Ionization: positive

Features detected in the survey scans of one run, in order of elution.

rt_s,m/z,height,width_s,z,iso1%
963,589.548,4.9e1,12,-,-
963,730.696,3.4e1,4,-,-
963,484.477,3.3e1,4,-,-
963,492.446,2.5e1,3,-,-
963,543.568,1.9e1,9,-,-
964,603.568,5.7e1,5,-,-
964,537.519,5.3e1,20,-,-
964,680.684,5.3e1,3,-,-
964,430.916,3.5e1,4,-,-
964,399.306,2.6e1,4,-,-
964,355.277,2.1e1,7,-,-
964,102.084,1.4e1,4,-,-
964,243.885,1.2e1,4,-,-
964,579.568,6.3e1,4,-,-
964,623.618,5.0e1,8,-,-
964,670.626,4.6e1,7,-,-
964,498.500,4.6e1,3,-,-
964,611.628,4.3e1,5,-,-
964,698.661,3.9e1,12,-,-
964,691.702,2.8e1,5,-,-
964,768.742,1.3e1,3,-,-
965,338.343,6.8e1,19,-,-
965,512.523,6.7e1,9,-,-
965,565.555,5.9e1,4,-,-
965,603.557,4.5e1,5,-,-
965,703.685,3.0e1,10,-,-
965,339.340,1.8e1,10,-,-
965,442.448,1.3e1,5,-,-
965,623.630,5.8e1,14,-,-
965,551.532,5.7e1,28,-,-
965,265.962,3.7e1,7,-,-
965,629.597,3.0e1,5,-,-
965,585.503,1.5e1,4,-,-
965,773.807,1.5e1,3,-,-
966,704.704,4.2e1,4,-,-
966,558.494,3.7e1,4,-,-
966,643.587,3.7e1,12,-,-
966,673.649,2.6e1,4,-,-
966,742.725,2.5e1,4,-,-
966,529.547,1.6e1,4,-,-
966,676.667,7.0e1,5,-,-
966,539.533,6.0e1,14,-,-
966,656.605,5.9e1,17,-,-
966,507.465,2.4e1,7,-,-
967,509.482,3.8e1,6,-,-
967,513.536,2.1e1,5,-,-
967,185.110,1.3e1,5,-,-
967,597.609,4.6e1,6,-,-
967,720.712,3.1e1,3,-,-
967,443.335,3.0e1,4,-,-
967,500.518,2.2e1,4,-,-
967,142.994,1.8e1,5,-,-
967,741.695,1.2e1,4,-,-
968,526.525,6.8e1,4,-,-
968,617.581,5.1e1,3,-,-
968,718.702,3.8e1,5,-,-
968,716.716,3.0e1,6,-,-
968,667.681,3.0e1,7,-,-
968,458.471,1.6e1,2,-,-
968,583.595,5.3e1,13,-,-
968,575.529,4.7e1,12,-,-
968,570.584,4.5e1,3,-,-
968,706.713,4.1e1,4,-,-
968,541.557,3.4e1,4,-,-
968,362.927,2.9e1,16,-,-
968,141.988,2.8e1,5,-,-
968,744.717,1.9e1,3,-,-
968,490.441,1.8e1,3,-,-
968,353.266,1.7e1,4,-,-
968,170.095,1.7e1,2,-,-
968,723.675,1.3e1,4,-,-
968,149.934,1.0e1,2,-,-
969,619.602,5.8e1,7,-,-
969,635.626,5.3e1,7,-,-
969,700.671,4.4e1,27,1,58
969,544.485,3.7e1,4,-,-
969,523.494,3.7e1,4,-,-
969,470.469,3.0e1,3,-,-
969,186.981,2.8e1,7,-,-
969,103.959,2.0e1,6,-,-
969,471.338,1.7e1,3,-,-
969,357.263,1.6e1,5,-,-
969,605.884,1.3e1,4,-,-
969,581.584,7.1e1,16,-,-
969,605.586,6.5e1,6,-,-
969,678.682,5.3e1,10,-,-
969,665.670,5.0e1,9,-,-
969,140.997,4.4e1,9,-,-
969,547.493,3.3e1,4,-,-
969,480.448,2.7e1,4,-,-
969,454.441,1.8e1,4,-,-
970,525.524,4.3e1,3,-,-
970,600.547,6.9e1,27,-,-
970,551.541,6.1e1,5,-,-
970,690.684,5.8e1,19,-,-
970,614.560,5.7e1,4,-,-
970,637.636,5.0e1,6,-,-
970,704.689,4.1e1,8,-,-
970,684.641,4.0e1,20,-,-
970,509.491,2.9e1,5,-,-
970,559.512,2.7e1,3,-,-
970,142.989,2.5e1,5,-,-
970,519.478,1.9e1,3,-,-
971,574.529,7.0e1,2,-,-
971,526.534,6.5e1,3,-,-
971,520.482,5.8e1,16,-,-
971,532.485,4.6e1,17,-,-
971,611.623,4.5e1,4,-,-
971,612.629,4.0e1,6,-,-
971,675.659,3.7e1,8,-,-
971,687.645,2.9e1,5,-,-
971,571.584,2.7e1,3,-,-
971,745.712,1.5e1,5,-,-
971,430.912,5.2e1,12,-,-
971,615.561,4.0e1,9,-,-
971,685.653,2.3e1,7,-,-
971,545.473,2.2e1,2,-,-
972,553.555,6.7e1,5,-,-
972,496.488,5.8e1,7,-,-
972,619.591,5.4e1,6,-,-
972,603.563,5.2e1,8,-,-
972,702.678,4.9e1,11,-,-
972,629.581,3.6e1,5,-,-
972,480.457,3.1e1,3,-,-
972,103.956,2.6e1,20,-,-
972,499.506,2.4e1,4,-,-
972,486.500,1.8e1,5,-,-
972,452.416,1.7e1,8,-,-
973,688.673,5.3e1,22,-,-
973,525.515,4.9e1,15,-,-
973,631.595,4.5e1,11,-,-
973,586.536,4.2e1,3,-,-
973,639.654,3.8e1,13,-,-
973,541.542,3.6e1,4,-,-
973,535.494,3.6e1,4,-,-
973,547.504,3.4e1,5,-,-
973,544.475,3.1e1,8,-,-
973,492.451,2.6e1,5,-,-
973,740.704,2.1e1,13,-,-
973,727.688,2.0e1,5,-,-
973,112.519,1.4e1,4,-,-
973,184.987,5.0e1,14,-,-
973,555.571,4.1e1,6,-,-
973,611.632,3.9e1,6,-,-
973,718.724,3.0e1,3,-,-
973,141.959,2.0e1,6,-,-
973,469.924,1.9e1,3,-,-
973,186.145,1.8e1,8,-,-
973,766.708,1.6e1,7,-,-
973,605.916,1.3e1,4,-,-
974,617.575,5.6e1,17,-,-
974,600.556,4.8e1,3,-,-
974,716.700,3.7e1,20,-,-
974,514.521,3.3e1,5,-,-
974,559.493,3.1e1,4,-,-
974,573.513,2.6e1,4,-,-
974,157.088,1.1e1,5,-,-
974,592.809,1.0e1,4,-,-
974,567.571,6.4e1,7,-,-
974,496.481,5.3e1,6,-,-
974,665.670,4.1e1,4,-,-
974,407.337,2.2e1,8,-,-
974,721.709,1.7e1,5,-,-
974,450.406,1.4e1,5,-,-
974,442.440,1.4e1,3,-,-
975,560.514,6.9e1,8,-,-
975,624.631,6.7e1,3,-,-
975,652.669,5.6e1,4,-,-
975,569.582,5.2e1,8,-,-
975,692.712,4.9e1,9,-,-
975,143.957,4.1e1,5,-,-
975,413.275,3.5e1,6,-,-
975,115.084,1.5e1,4,-,-
975,595.592,6.9e1,19,-,-
975,563.534,5.1e1,8,-,-
975,597.610,4.1e1,4,-,-
975,706.712,3.8e1,3,-,-
975,657.596,3.4e1,4,-,-
975,728.697,2.5e1,4,-,-
976,635.620,5.4e1,6,-,-
976,598.520,4.3e1,7,-,-
976,513.515,2.4e1,8,-,-
976,102.092,2.3e1,11,-,-
976,495.463,1.9e1,5,-,-
976,472.489,1.5e1,5,-,-
976,642.595,5.4e1,19,-,-
976,498.498,5.0e1,4,-,-
976,482.463,3.9e1,9,-,-
976,640.575,3.7e1,5,-,-
976,514.534,3.2e1,6,-,-
976,136.022,2.3e1,20,-,-
976,145.953,1.8e1,4,-,-
977,591.560,6.2e1,9,-,-
977,635.147,3.1e1,3,-,-
977,612.534,2.4e1,4,-,-
977,472.477,2.0e1,6,-,-
977,493.451,1.7e1,6,-,-
977,537.890,1.3e1,5,-,-
977,745.749,1.2e1,5,-,-
977,430.907,6.6e1,4,-,-
